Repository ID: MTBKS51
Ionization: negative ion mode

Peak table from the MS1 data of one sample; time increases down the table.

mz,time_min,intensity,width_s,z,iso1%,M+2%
146.934,2.13,1.0e1,4,-,-,-
667.079,2.14,9.4e0,3,-,-,-
408.016,2.14,5.6e0,4,-,-,-
359.026,2.16,2.9e1,5,-,-,-
685.175,2.16,2.4e1,4,-,-,-
427.998,2.16,3.0e0,3,-,-,-
116.929,2.16,3.8e1,20,-,-,-
342.097,2.16,1.0e1,5,-,-,-
359.032,2.18,2.3e1,12,-,-,-
119.035,2.18,7.1e0,4,-,-,-
137.010,2.19,3.7e1,11,-,-,-
113.027,2.19,6.1e0,4,-,-,-
164.895,2.20,6.1e0,3,-,-,-
521.185,2.21,3.5e1,3,-,-,-
102.950,2.21,1.5e1,8,-,-,-
152.892,2.21,1.0e1,4,-,-,-
162.899,2.21,7.1e0,5,-,-,-
117.935,2.21,7.1e0,8,-,-,-
401.991,2.22,9.2e0,3,-,-,-
141.022,2.22,9.9e0,2,-,-,-
793.237,2.22,7.1e0,5,-,-,-
500.144,2.23,3.6e1,3,1,31,-
620.026,2.24,1.1e1,3,-,-,-
112.985,2.24,5.1e0,5,-,-,-
162.893,2.25,9.0e0,5,-,-,-
116.930,2.26,3.5e1,4,-,-,-
414.012,2.26,2.8e1,4,-,-,-
396.061,2.26,9.1e0,4,-,-,-
509.047,2.27,1.6e1,5,-,-,-
667.073,2.27,1.1e1,4,-,-,-
100.933,2.27,5.1e0,5,-,-,-
660.130,2.27,5.1e0,3,-,-,-
689.085,2.28,4.3e1,4,-,-,-
490.072,2.28,4.3e1,6,-,-,-
777.236,2.28,2.6e1,3,-,-,-
699.050,2.28,1.2e1,2,-,-,-
793.993,2.28,9.1e0,3,-,-,-
767.091,2.29,2.9e1,4,-,-,-
259.014,2.29,2.7e1,3,-,-,-
697.043,2.29,2.6e1,4,-,-,-
427.964,2.29,2.3e1,4,-,-,-
472.961,2.29,2.0e1,4,-,-,-
410.026,2.29,4.1e0,5,-,-,-
152.900,2.30,2.2e1,6,-,-,-
424.950,2.30,2.1e1,4,-,-,-
467.974,2.30,1.0e1,2,-,-,-
589.028,2.31,2.6e1,3,-,-,-
727.058,2.31,1.7e1,2,-,-,-
161.046,2.32,8.1e0,3,-,-,-
137.009,2.34,3.7e1,6,-,-,-
144.049,2.35,6.1e0,3,-,-,-
403.058,2.36,1.2e1,4,-,-,-
103.924,2.36,1.0e1,4,-,-,-
446.014,2.37,1.0e1,3,-,-,-
404.053,2.37,7.1e0,5,-,-,-
145.935,2.37,7.1e0,3,-,-,-
418.089,2.38,4.0e1,4,-,-,-
183.011,2.38,1.3e1,3,-,-,-
134.988,2.38,7.1e0,7,-,-,-
117.932,2.38,6.8e0,2,-,-,-
160.892,2.38,7.2e0,4,-,-,-
163.044,2.40,2.4e1,3,-,-,-
119.053,2.41,1.5e1,3,-,-,-
512.007,2.41,7.1e0,3,-,-,-
385.111,2.42,2.0e1,3,-,-,-
206.972,2.42,1.1e1,5,-,-,-
115.922,2.42,6.1e0,3,-,-,-
105.937,2.42,4.1e0,7,-,-,-
179.044,2.43,3.0e1,3,-,-,-
147.050,2.43,1.7e1,3,-,-,-
100.938,2.44,4.0e0,5,-,-,-
737.110,2.44,3.9e1,3,-,-,-
395.016,2.45,4.1e1,4,-,-,-
161.041,2.45,2.2e1,3,-,-,-
565.040,2.45,1.2e1,3,-,-,-
373.047,2.45,7.1e0,3,-,-,-
113.026,2.46,1.2e1,6,-,-,-
408.035,2.51,2.5e1,2,-,-,-
359.036,2.51,1.3e1,5,-,-,-
162.982,2.51,1.1e1,4,-,-,-
103.919,2.51,9.2e0,11,-,-,-
162.895,2.51,9.1e0,4,-,-,-
664.093,2.51,5.1e0,3,-,-,-
128.939,2.51,5.1e0,5,-,-,-
115.927,2.52,7.1e0,6,-,-,-
118.993,2.52,3.8e0,7,-,-,-
531.932,2.53,1.6e1,4,-,-,-
161.045,2.53,1.3e1,4,-,-,-
125.027,2.54,1.2e1,2,-,-,-
165.074,2.55,1.1e1,3,-,-,-
103.057,2.56,1.6e1,3,-,-,-
466.014,2.56,5.1e0,4,-,-,-
339.103,2.57,7.9e0,3,-,-,-
465.055,2.58,2.7e1,3,-,-,-
556.922,2.58,2.2e1,4,-,-,-
458.945,2.59,2.6e1,3,-,-,-
226.876,2.59,8.6e0,3,-,-,-
467.039,2.59,8.1e0,3,-,-,-
152.898,2.60,2.0e1,6,-,-,-
101.937,2.60,5.1e0,2,-,-,-
587.149,2.61,2.5e1,3,-,-,-
102.951,2.61,1.9e1,7,-,-,-
359.026,2.61,1.1e1,4,-,-,-
491.038,2.63,5.1e0,6,-,-,-
611.153,2.65,3.7e1,5,-,-,-
395.013,2.65,1.5e1,3,-,-,-
159.894,2.65,8.2e0,3,-,-,-
102.946,2.66,1.5e1,4,-,-,-
114.058,2.66,1.0e1,6,-,-,-
152.013,2.66,2.3e1,2,-,-,-
101.025,2.68,6.5e0,3,-,-,-
156.896,2.69,6.1e0,6,-,-,-
421.142,2.71,4.1e1,4,-,-,-
477.023,2.71,1.0e1,3,-,-,-
206.974,2.71,1.0e1,5,-,-,-
727.200,2.72,3.5e1,4,-,-,-
115.922,2.72,1.2e1,3,-,-,-
236.972,2.76,1.9e1,3,-,-,-
296.002,2.77,1.9e1,4,-,-,-
280.964,2.77,1.5e1,5,-,-,-
121.031,2.77,1.1e1,4,-,-,-
162.985,2.77,4.1e0,5,-,-,-
160.038,2.77,1.5e1,2,-,-,-
208.977,2.77,7.1e0,4,-,-,-
117.933,2.78,7.0e0,3,-,-,-
385.090,2.79,2.3e1,5,-,-,-
116.929,2.82,3.7e1,32,-,-,-
406.022,2.82,2.0e1,5,-,-,-
162.985,2.82,4.1e0,5,-,-,-
385.946,2.83,1.8e1,2,-,-,-
118.989,2.83,7.1e0,4,-,-,-
115.920,2.86,1.2e1,5,-,-,-
134.982,2.86,7.1e0,6,-,-,-
315.077,2.87,4.3e1,3,-,-,-
354.097,2.87,2.2e1,3,-,-,-
843.386,2.87,1.0e1,3,-,-,-
162.981,2.87,7.1e0,5,-,-,-
417.031,2.87,3.0e0,4,-,-,-
673.103,2.87,4.1e0,5,-,-,-
611.160,2.88,2.0e1,6,-,-,-
299.084,2.88,1.2e1,3,-,-,-
163.889,2.88,4.1e0,5,-,-,-
134.982,2.92,7.1e0,6,-,-,-
675.093,2.93,1.4e1,3,-,-,-
206.980,2.93,1.2e1,3,-,-,-
115.924,2.93,7.1e0,5,-,-,-
160.900,2.94,4.1e0,4,-,-,-
523.161,2.98,5.1e0,5,-,-,-
694.215,2.98,3.0e0,4,-,-,-
223.061,2.98,2.5e1,9,-,-,-
202.969,2.98,1.5e1,2,-,-,-
183.012,2.98,1.2e1,2,-,-,-
101.024,2.98,4.1e0,7,-,-,-
432.002,2.99,4.1e1,3,-,-,-
260.002,2.99,3.4e1,2,-,-,-
305.018,3.00,1.1e1,4,-,-,-
319.883,3.00,6.0e0,5,-,-,-
371.102,3.01,3.5e1,4,-,-,-
158.976,3.01,2.8e1,4,-,-,-
100.935,3.01,4.1e0,5,-,-,-
114.949,3.01,4.1e0,4,-,-,-
134.989,3.02,1.0e1,6,-,-,-
385.118,3.04,3.2e1,9,-,-,-
116.930,3.05,3.2e1,4,-,-,-
547.164,3.05,1.0e1,2,-,-,-
600.084,3.06,2.4e1,4,-,-,-
102.945,3.06,2.2e1,5,-,-,-
223.064,3.06,2.2e1,7,-,-,-
496.100,3.07,5.1e0,4,-,-,-
146.944,3.08,1.9e1,5,-,-,-
541.035,3.09,3.0e0,3,-,-,-
183.010,3.10,1.1e1,4,-,-,-
601.081,3.10,1.0e1,3,-,-,-
162.892,3.10,9.1e0,5,-,-,-
159.894,3.10,5.1e0,5,-,-,-
102.949,3.11,2.8e1,9,-,-,-
306.077,3.12,4.3e1,4,-,-,-
112.985,3.12,4.1e0,5,-,-,-
390.133,3.13,4.5e1,3,-,-,-
101.943,3.13,5.1e0,4,-,-,-
383.107,3.14,3.5e1,4,-,-,-
116.928,3.15,4.1e1,12,-,-,-
206.971,3.15,9.1e0,5,-,-,-
101.028,3.15,1.5e1,4,-,-,-
393.099,3.16,3.6e1,3,-,-,-
190.942,3.16,4.4e0,3,-,-,-
137.008,3.19,4.2e1,7,-,-,-
117.934,3.19,8.1e0,4,-,-,-
477.995,3.19,6.1e0,5,-,-,-
295.089,3.20,6.1e0,4,-,-,-
769.244,3.20,3.0e0,7,-,-,-
385.118,3.20,4.4e1,3,-,-,-
341.000,3.20,3.9e1,4,-,-,-
108.021,3.20,3.3e1,3,-,-,-
109.031,3.20,3.0e1,3,-,-,-
207.949,3.20,9.1e0,4,-,-,-
103.916,3.20,7.1e0,6,-,-,-
223.059,3.21,1.4e1,3,-,-,-
711.095,3.21,9.5e0,4,-,-,-
162.986,3.21,8.8e0,3,-,-,-
